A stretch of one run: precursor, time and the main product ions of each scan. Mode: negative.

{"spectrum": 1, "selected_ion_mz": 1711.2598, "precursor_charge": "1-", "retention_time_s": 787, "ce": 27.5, "peaks": [[1676.809, 39], [1169.359, 42], [818.778, 33], [796.645, 73], [795.644, 100], [666.216, 30], [573.326, 30], [440.524, 28], [397.883, 24], [166.593, 19], [154.184, 17], [139.065, 15], [119.893, 18]]}

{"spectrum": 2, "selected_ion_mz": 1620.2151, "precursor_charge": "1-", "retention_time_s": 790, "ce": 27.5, "peaks": [[772.589, 41], [689.451, 2], [508.342, 6], [448.059, 2], [320.975, 2], [283.293, 2], [283.264, 34], [281.249, 100], [245.273, 1], [224.071, 2], [195.258, 1], [168.043, 2]]}

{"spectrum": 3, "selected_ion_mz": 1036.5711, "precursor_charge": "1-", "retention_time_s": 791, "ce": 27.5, "peaks": [[875.644, 3], [628.437, 3], [463.288, 3], [357.104, 3], [339.919, 3], [275.100, 3], [185.877, 3], [180.975, 9], [112.987, 100], [91.976, 28]]}

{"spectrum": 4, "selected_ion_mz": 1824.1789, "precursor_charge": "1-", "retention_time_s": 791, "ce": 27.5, "peaks": [[1454.058, 100], [1445.082, 90], [649.143, 81], [233.465, 71], [225.903, 54], [180.973, 80], [156.721, 46], [140.760, 39]]}

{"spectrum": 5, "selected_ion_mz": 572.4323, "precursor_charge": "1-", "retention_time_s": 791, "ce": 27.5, "peaks": [[572.432, 100], [355.148, 5], [250.936, 4], [176.217, 4], [166.119, 4], [91.976, 18], [89.108, 4]]}

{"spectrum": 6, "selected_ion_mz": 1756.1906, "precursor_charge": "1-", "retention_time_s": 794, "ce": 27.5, "peaks": [[1534.571, 100], [984.210, 89], [711.905, 89], [249.746, 69], [232.349, 54], [221.256, 70], [188.259, 66]]}

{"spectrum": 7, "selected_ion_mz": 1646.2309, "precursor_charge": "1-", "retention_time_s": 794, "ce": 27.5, "peaks": [[910.109, 19], [798.619, 17], [772.587, 42], [605.880, 16], [567.731, 14], [372.139, 16], [307.264, 54], [298.468, 13], [283.264, 45], [281.249, 100], [216.606, 12], [170.837, 9], [167.611, 11], [167.589, 11]]}

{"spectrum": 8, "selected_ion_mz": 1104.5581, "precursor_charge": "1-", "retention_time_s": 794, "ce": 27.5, "peaks": [[753.224, 6], [294.726, 5], [248.960, 8], [217.832, 6], [180.974, 10], [112.987, 100], [104.041, 5], [91.977, 16]]}

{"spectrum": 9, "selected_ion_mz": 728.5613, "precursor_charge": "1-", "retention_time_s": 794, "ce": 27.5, "peaks": [[713.421, 6], [466.328, 10], [464.065, 5], [279.233, 100], [258.106, 5], [113.006, 6], [91.980, 5], [91.975, 19], [56.042, 4]]}

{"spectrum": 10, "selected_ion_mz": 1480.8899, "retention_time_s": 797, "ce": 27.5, "peaks": [[1480.886, 100], [1210.728, 27], [1173.802, 27], [722.381, 24], [391.009, 26], [306.085, 100], [202.773, 23], [154.933, 22]]}

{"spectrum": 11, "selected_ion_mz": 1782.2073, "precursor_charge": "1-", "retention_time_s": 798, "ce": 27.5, "peaks": [[1505.009, 85], [1484.051, 100], [1212.545, 93], [804.633, 84], [473.955, 77], [402.852, 74], [267.958, 71], [244.702, 67], [224.690, 61], [223.475, 57], [134.162, 46], [131.077, 43], [124.454, 40]]}

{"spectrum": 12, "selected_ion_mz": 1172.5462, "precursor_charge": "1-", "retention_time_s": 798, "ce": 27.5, "peaks": [[435.910, 17], [405.294, 13], [317.854, 13], [271.811, 13], [248.960, 17], [180.975, 14], [138.908, 12], [112.987, 100], [93.070, 13], [91.978, 52], [91.972, 23]]}

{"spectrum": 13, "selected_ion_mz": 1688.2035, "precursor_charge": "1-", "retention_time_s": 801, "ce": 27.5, "peaks": [[749.332, 100], [539.800, 99], [501.497, 88], [445.052, 88], [340.341, 80], [290.987, 89], [165.486, 69], [125.532, 48], [123.773, 57]]}

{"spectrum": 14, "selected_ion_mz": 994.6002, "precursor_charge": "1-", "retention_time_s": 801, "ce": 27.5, "peaks": [[903.490, 5], [198.029, 4], [180.974, 5], [112.987, 100], [91.977, 21]]}

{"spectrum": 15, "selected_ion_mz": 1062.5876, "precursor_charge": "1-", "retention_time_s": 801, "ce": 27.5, "peaks": [[779.845, 6], [180.974, 6], [112.987, 100], [91.974, 26]]}

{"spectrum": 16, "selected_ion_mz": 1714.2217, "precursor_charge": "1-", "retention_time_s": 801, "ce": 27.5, "peaks": [[1455.743, 92], [940.443, 93], [736.997, 94], [529.226, 89], [447.069, 100], [307.266, 75], [285.490, 72], [240.884, 64], [168.433, 59], [153.615, 58], [153.600, 44], [139.799, 57], [130.088, 39]]}

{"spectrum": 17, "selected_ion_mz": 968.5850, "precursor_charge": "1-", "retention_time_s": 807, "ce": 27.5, "peaks": [[845.651, 6], [657.196, 4], [488.552, 4], [161.910, 4], [112.987, 100], [92.088, 3], [91.978, 11], [91.972, 6]]}

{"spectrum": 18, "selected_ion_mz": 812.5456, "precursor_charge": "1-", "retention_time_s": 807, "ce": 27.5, "peaks": [[744.550, 7], [648.433, 4], [480.311, 6], [283.264, 36], [281.249, 100], [147.908, 4], [91.979, 6], [91.973, 16], [82.010, 4]]}

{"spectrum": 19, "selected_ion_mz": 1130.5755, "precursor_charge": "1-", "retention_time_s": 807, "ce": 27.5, "peaks": [[741.523, 12], [593.275, 12], [421.006, 10], [403.945, 10], [293.920, 13], [260.196, 12], [254.291, 10], [231.125, 12], [180.974, 11], [112.987, 100], [91.979, 16], [91.973, 48], [83.955, 9]]}

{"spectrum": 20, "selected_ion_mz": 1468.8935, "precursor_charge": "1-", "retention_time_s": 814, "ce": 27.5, "peaks": [[1468.894, 90], [1161.803, 35], [958.728, 28], [906.908, 19], [612.003, 17], [549.908, 22], [475.516, 17], [361.380, 20], [306.083, 100], [158.047, 25], [143.156, 17]]}

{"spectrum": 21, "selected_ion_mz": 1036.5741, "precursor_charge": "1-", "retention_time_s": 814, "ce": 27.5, "peaks": [[212.985, 5], [192.002, 5], [180.975, 6], [134.081, 5], [112.987, 100], [91.979, 17], [91.972, 12], [84.101, 5]]}

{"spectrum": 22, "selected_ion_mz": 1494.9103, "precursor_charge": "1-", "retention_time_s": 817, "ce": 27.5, "peaks": [[1494.913, 89], [692.710, 62], [306.083, 100], [301.961, 53], [158.046, 50]]}

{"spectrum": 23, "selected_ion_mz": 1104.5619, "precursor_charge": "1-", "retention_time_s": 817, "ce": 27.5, "peaks": [[968.666, 11], [437.501, 8], [405.118, 9], [330.397, 9], [271.799, 8], [180.974, 19], [167.124, 8], [164.182, 8], [112.987, 100], [104.932, 9], [91.978, 19], [91.972, 20]]}

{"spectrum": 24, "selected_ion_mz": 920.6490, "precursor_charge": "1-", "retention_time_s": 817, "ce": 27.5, "peaks": [[467.959, 24], [357.912, 21], [266.713, 26], [185.826, 23], [113.933, 26], [112.987, 55], [91.975, 100], [77.974, 24]]}

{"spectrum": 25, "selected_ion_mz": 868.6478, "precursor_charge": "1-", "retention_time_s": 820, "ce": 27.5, "peaks": [[802.070, 25], [757.217, 20], [481.674, 19], [466.657, 21], [439.681, 23], [359.296, 100], [333.281, 67], [256.278, 20], [103.910, 16], [91.975, 95], [68.027, 16]]}

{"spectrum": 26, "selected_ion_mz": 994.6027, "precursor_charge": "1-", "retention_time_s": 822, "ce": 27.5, "peaks": [[841.454, 6], [629.887, 5], [212.012, 4], [112.987, 100], [91.975, 21], [80.055, 4]]}

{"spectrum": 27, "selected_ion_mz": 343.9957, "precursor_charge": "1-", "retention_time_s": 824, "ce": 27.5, "peaks": [[343.995, 61], [300.005, 66], [91.979, 40], [91.974, 100], [89.990, 24], [71.000, 23], [63.067, 21], [62.046, 21]]}

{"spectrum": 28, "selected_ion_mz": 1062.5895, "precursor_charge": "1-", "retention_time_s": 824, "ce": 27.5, "peaks": [[358.878, 7], [323.294, 6], [118.892, 7], [112.987, 100], [91.975, 40]]}

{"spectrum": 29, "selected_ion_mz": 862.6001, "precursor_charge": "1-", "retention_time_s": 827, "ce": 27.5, "peaks": [[749.841, 23], [749.628, 26], [327.232, 34], [303.232, 37], [283.242, 35], [235.194, 22], [142.023, 20], [134.007, 26], [91.976, 100]]}

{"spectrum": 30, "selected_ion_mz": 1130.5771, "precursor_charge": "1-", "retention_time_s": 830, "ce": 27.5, "peaks": [[1066.631, 11], [920.467, 9], [919.966, 10], [771.186, 9], [387.775, 11], [345.251, 9], [248.961, 19], [126.169, 8], [112.987, 100], [91.977, 48]]}

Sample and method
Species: Mus musculus
Acquired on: Thermo Q Exactive Orbitrap
Sample: material: blood plasma; medium: linoleic acid-enriched diet; treatment: vehicle; chromatography: Reversed phase; Thermo Acclaim C30 (150 x 2.1mm,3um); sample source: Plasma; diet: LA
Study: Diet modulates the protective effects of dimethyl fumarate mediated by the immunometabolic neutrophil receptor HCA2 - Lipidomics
